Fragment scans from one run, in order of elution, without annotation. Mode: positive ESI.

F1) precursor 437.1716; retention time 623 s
435.2889 <999>; 434.2672 <814>; 331.7577 <742>; 273.0873 <728>; 370.1627 <713>; 226.9604 <699>; 256.9646 <699>; 410.2272 <671>; 367.1981 <642>; 219.0128 <628>;
335.1112 <628>; 301.1721 <614>; 320.8659 <571>; 232.9738 <557>; 413.2026 <557>; 325.7905 <528>; 372.1560 <514>; 403.7846 <514>

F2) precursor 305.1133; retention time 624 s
303.0985 <999>; 221.9198 <714>; 169.9243 <690>; 136.1114 <583>; 240.0944 <559>; 303.1423 <500>; 142.9336 <487>

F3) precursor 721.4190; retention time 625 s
226.9497 <999>; 704.5196 <612>; 718.8116 <574>; 447.9044 <568>; 362.9225 <431>; 158.9680 <375>; 247.2127 <350>; 703.5117 <350>; 718.6245 <350>; 719.8196 <331>;
215.1431 <318>; 213.1486 <312>; 688.8041 <306>; 265.9630 <300>; 481.2475 <300>; 660.4796 <300>; 514.9788 <293>; 356.2654 <287>

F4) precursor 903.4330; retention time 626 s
226.9510 <999>; 520.2484 <222>; 362.9267 <191>; 575.2604 <174>; 516.2351 <155>; 606.2783 <155>; 498.8912 <151>; 634.8820 <151>; 702.8641 <151>; 770.8665 <151>;
576.2749 <130>; 577.2861 <130>; 520.4335 <121>; 547.2739 <121>; 431.0003 <119>; 900.5145 <111>; 769.5991 <107>; 133.0852 <105>

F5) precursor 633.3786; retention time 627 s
226.9498 <999>; 362.9248 <903>; 158.9626 <460>; 631.4553 <325>; 243.1154 <310>; 215.0908 <275>; 171.0598 <268>; 430.9126 <246>; 568.4292 <218>; 607.3153 <203>;
507.2154 <193>; 465.3492 <189>; 569.8087 <189>; 315.2363 <185>; 177.1134 <182>; 184.9082 <182>; 562.2866 <182>; 568.8782 <178>

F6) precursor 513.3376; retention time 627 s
511.3571 <999>; 252.8730 <510>; 510.5702 <468>; 308.9010 <411>; 197.1275 <376>; 158.9604 <369>; 306.8932 <369>; 293.2947 <361>; 358.8919 <361>; 472.1036 <354>;
133.0944 <347>; 226.9491 <347>; 361.2025 <333>; 283.2616 <326>; 270.0217 <319>; 294.9873 <319>; 280.2658 <312>; 511.3194 <312>

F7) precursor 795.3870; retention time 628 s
792.5326 <999>; 791.5276 <568>; 517.2762 <562>; 793.5551 <556>; 519.2947 <455>; 226.9491 <449>; 320.8558 <438>; 727.4507 <396>; 285.1703 <379>; 158.9636 <355>;
379.2717 <331>; 497.3033 <325>; 522.5991 <307>; 381.2971 <301>; 311.9208 <296>; 335.2614 <290>; 358.2401 <290>; 185.0435 <284>

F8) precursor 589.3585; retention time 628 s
587.4161 <999>; 463.3050 <863>; 525.2899 <455>; 586.4803 <455>; 156.0744 <417>; 199.0909 <344>; 243.1193 <332>; 385.8526 <272>; 215.0916 <264>; 464.3048 <264>;
337.1571 <242>; 186.0861 <238>; 121.0948 <234>; 521.9291 <234>; 439.2599 <225>; 532.2620 <225>; 503.0566 <221>; 587.4764 <217>

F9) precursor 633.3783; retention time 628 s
226.9495 <999>; 158.9599 <496>; 362.9226 <490>; 430.9126 <483>; 507.3293 <266>; 629.4893 <240>; 630.5167 <230>; 631.4580 <230>; 155.0636 <227>; 243.1176 <223>;
326.1428 <197>; 103.0533 <187>; 498.8952 <183>; 628.8625 <183>; 629.3516 <170>; 123.0447 <167>; 171.0608 <167>; 383.1294 <163>

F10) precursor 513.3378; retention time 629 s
510.5837 <999>; 511.5799 <933>; 510.8485 <829>; 226.9499 <745>; 174.1154 <603>; 447.9050 <528>; 510.3390 <519>; 242.9219 <509>; 243.9377 <500>; 133.0807 <490>;
172.1101 <490>; 511.3599 <481>; 158.9637 <434>; 327.2072 <424>; 107.9662 <405>; 116.0598 <405>; 137.1279 <405>; 303.1390 <386>

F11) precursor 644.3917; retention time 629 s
448.3032 <999>; 226.9484 <604>; 449.3019 <559>; 640.4061 <401>; 476.3318 <395>; 388.2862 <372>; 189.0793 <361>; 336.2122 <361>; 641.4152 <350>; 430.9014 <339>;
243.0356 <333>; 390.2605 <333>; 270.9839 <322>; 627.4720 <322>; 210.0721 <305>; 168.0986 <299>; 626.5245 <299>; 337.1907 <282>

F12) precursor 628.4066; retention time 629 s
226.9509 <999>; 612.4799 <549>; 485.3428 <524>; 611.4761 <524>; 134.1028 <500>; 625.3707 <500>; 121.0642 <483>; 339.3022 <441>; 381.1768 <441>; 421.8913 <425>;
625.4094 <416>; 544.9651 <383>; 588.4055 <383>; 158.9621 <375>; 456.8385 <375>; 242.9270 <366>; 477.2624 <366>; 269.2866 <358>

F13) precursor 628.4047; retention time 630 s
485.3474 <999>; 133.0864 <504>; 611.4858 <495>; 626.3892 <495>; 287.1497 <471>; 155.0704 <454>; 221.1473 <413>; 430.9183 <413>; 179.0679 <396>; 315.0248 <396>;
493.2296 <396>; 543.2763 <396>; 108.0697 <388>; 259.1096 <388>; 423.1596 <388>; 427.3818 <388>; 171.0598 <380>; 149.0934 <363>

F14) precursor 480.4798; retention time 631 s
441.2986 <999>; 256.2620 <531>; 477.2736 <381>; 393.1572 <337>; 311.1874 <325>; 131.0004 <306>; 478.3723 <306>; 242.2859 <281>; 168.0650 <275>; 352.1323 <275>;
357.2699 <275>; 464.5092 <268>; 250.8998 <262>; 284.8114 <262>; 477.1894 <262>; 228.2277 <256>; 254.2735 <256>; 189.0112 <250>

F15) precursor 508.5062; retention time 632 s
371.1590 <999>; 441.2987 <842>; 127.1507 <698>; 487.9240 <674>; 492.4967 <650>; 257.1087 <602>; 338.3469 <590>; 200.1030 <577>; 270.3135 <577>; 505.4479 <554>;
492.5409 <530>; 505.3808 <530>; 210.1244 <517>; 301.9625 <517>; 372.1688 <517>; 455.2374 <517>; 127.0341 <505>; 225.1123 <505>

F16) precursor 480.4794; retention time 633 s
441.2968 <999>; 256.2585 <573>; 411.2400 <265>; 477.3264 <252>; 228.2353 <239>; 155.0308 <235>; 430.1959 <221>; 242.2796 <209>; 398.1595 <209>; 477.2282 <204>;
403.2337 <196>; 437.1404 <196>; 256.2959 <191>; 446.8071 <191>; 474.7018 <191>; 171.0756 <187>; 258.2808 <187>; 478.7768 <187>

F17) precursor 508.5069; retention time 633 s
505.3536 <999>; 441.2967 <983>; 175.9557 <951>; 507.0055 <934>; 280.2995 <903>; 144.9295 <870>; 379.9196 <854>; 158.9659 <806>; 362.2967 <806>; 171.0574 <790>;
265.9636 <790>; 270.3214 <790>; 373.2322 <773>; 460.2988 <741>; 142.0575 <725>; 408.2033 <677>; 156.0755 <661>; 218.8631 <661>

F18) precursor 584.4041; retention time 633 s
441.3181 <999>; 226.9510 <574>; 315.1802 <555>; 567.4516 <524>; 158.9681 <413>; 442.3255 <382>; 581.4525 <370>; 553.8877 <358>; 299.2611 <333>; 308.8960 <333>;
582.3069 <333>; 582.3955 <327>; 88.0293 <321>; 363.1834 <321>; 121.0624 <314>; 483.2323 <302>; 252.8670 <290>; 396.2006 <290>

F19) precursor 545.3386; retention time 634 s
481.2600 <999>; 543.3856 <688>; 406.1389 <622>; 320.1565 <611>; 126.8925 <555>; 403.2849 <555>; 413.3199 <555>; 127.0338 <544>; 294.9325 <533>; 303.1142 <533>;
165.0142 <522>; 313.2130 <522>; 412.0143 <522>; 454.8416 <522>; 459.2186 <522>; 276.9280 <511>; 324.1871 <511>; 270.9821 <500>

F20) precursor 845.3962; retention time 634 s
543.2958 <999>; 441.2947 <360>; 226.9503 <294>; 544.2916 <259>; 545.3000 <243>; 243.0726 <240>; 842.7769 <202>; 481.1385 <193>; 362.9212 <180>; 158.9716 <177>;
297.9987 <174>; 843.4948 <174>; 842.4514 <168>; 354.8998 <164>; 153.0894 <158>; 163.1485 <155>; 478.2841 <155>; 211.1461 <152>

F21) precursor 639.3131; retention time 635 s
635.4767 <999>; 568.4651 <310>; 637.4794 <288>; 569.3109 <276>; 637.3725 <265>; 441.3165 <217>; 122.0996 <206>; 636.4756 <199>; 112.8392 <188>; 619.3878 <188>;
607.3837 <184>; 226.9478 <181>; 605.4091 <177>; 510.1815 <173>; 362.9287 <169>; 637.3196 <169>; 192.1034 <162>; 327.1350 <162>

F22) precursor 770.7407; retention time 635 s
226.9504 <999>; 634.8724 <595>; 498.8968 <351>; 362.9198 <316>; 430.9126 <313>; 158.9642 <252>; 567.8817 <196>; 768.5079 <193>; 566.8835 <155>; 424.8879 <149>;
635.9070 <149>; 702.8488 <149>; 703.1184 <149>; 702.8983 <146>; 121.0619 <144>; 134.9995 <144>; 600.5184 <138>; 767.5272 <138>

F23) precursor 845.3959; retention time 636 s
543.2874 <999>; 226.9506 <689>; 300.9595 <414>; 424.4854 <383>; 441.2932 <383>; 447.9041 <331>; 434.9494 <311>; 544.3004 <295>; 843.5050 <295>; 119.8737 <290>;
401.9350 <290>; 414.1207 <264>; 293.1409 <259>; 93.0687 <254>; 95.0854 <254>; 508.5728 <248>; 815.0656 <248>; 640.4578 <243>

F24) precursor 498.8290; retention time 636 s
226.9502 <999>; 496.5824 <234>; 158.9613 <210>; 362.9222 <182>; 320.8600 <180>; 495.5685 <170>; 497.2588 <157>; 294.9384 <145>; 441.3131 <123>; 237.1742 <109>;
496.3085 <109>; 90.9749 <107>; 195.1181 <101>; 467.7852 <97>; 312.1030 <95>; 216.9210 <93>; 331.0799 <93>; 455.1253 <93>

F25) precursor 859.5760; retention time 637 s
441.2957 <999>; 522.5964 <673>; 757.5929 <462>; 795.4982 <313>; 442.2991 <215>; 758.5773 <173>; 523.6003 <151>; 430.9083 <144>; 443.2989 <131>; 856.5449 <131>;
226.9479 <129>; 449.2852 <121>; 295.1645 <118>; 645.4937 <118>; 660.8012 <114>; 573.5136 <101>; 796.5043 <101>; 215.1838 <99>

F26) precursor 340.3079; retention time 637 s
223.9909 <999>; 338.3611 <980>; 239.0907 <941>; 284.2874 <921>; 203.0605 <862>; 152.0720 <803>; 338.3354 <764>; 183.0246 <744>; 272.9758 <744>; 273.1407 <686>;
338.2513 <686>

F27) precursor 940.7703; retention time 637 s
522.5952 <999>; 523.5989 <430>; 524.6013 <109>; 226.9517 <95>; 362.9219 <85>; 937.6019 <71>; 809.5291 <52>; 852.2406 <42>; 258.9109 <40>; 703.9056 <36>;
291.2370 <35>; 310.0018 <34>; 611.2989 <34>; 134.1018 <34>; 404.8812 <34>; 442.2928 <33>; 777.5466 <33>; 669.5367 <32>

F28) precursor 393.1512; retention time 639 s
391.1831 <999>; 149.0255 <911>; 257.9261 <859>; 158.9626 <824>; 186.0141 <824>; 311.0190 <719>; 144.0853 <701>; 167.0271 <701>; 133.0786 <648>; 113.9008 <631>

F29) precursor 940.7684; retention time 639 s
522.5967 <999>; 523.5998 <495>; 524.6057 <141>; 226.9488 <93>; 430.9178 <58>; 809.8622 <51>; 936.5799 <40>; 833.5676 <37>; 140.1031 <34>; 321.1428 <33>;
506.8803 <32>; 525.3904 <32>; 298.9206 <31>; 526.0611 <31>; 301.2126 <29>; 394.1797 <29>; 362.9271 <29>; 294.9370 <28>

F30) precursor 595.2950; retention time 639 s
592.4500 <999>; 591.4506 <742>; 593.4421 <675>; 526.3030 <552>; 525.2857 <527>; 158.9611 <484>; 456.8350 <429>; 464.3034 <392>; 243.1228 <362>; 413.2602 <331>;
253.8775 <294>; 322.8602 <294>; 352.8458 <288>; 166.0565 <282>; 273.2063 <282>; 158.0706 <276>; 143.0601 <270>; 531.0197 <270>

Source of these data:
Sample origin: Cyanobacteria
MS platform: maXis
Study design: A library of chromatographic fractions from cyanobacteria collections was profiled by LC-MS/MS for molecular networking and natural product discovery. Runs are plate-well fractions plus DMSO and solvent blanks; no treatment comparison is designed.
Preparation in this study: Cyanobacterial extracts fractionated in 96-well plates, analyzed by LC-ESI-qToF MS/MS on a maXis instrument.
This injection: method: LC-ESI-qToF MS/MS, maXis
Project: Cyanobacteria
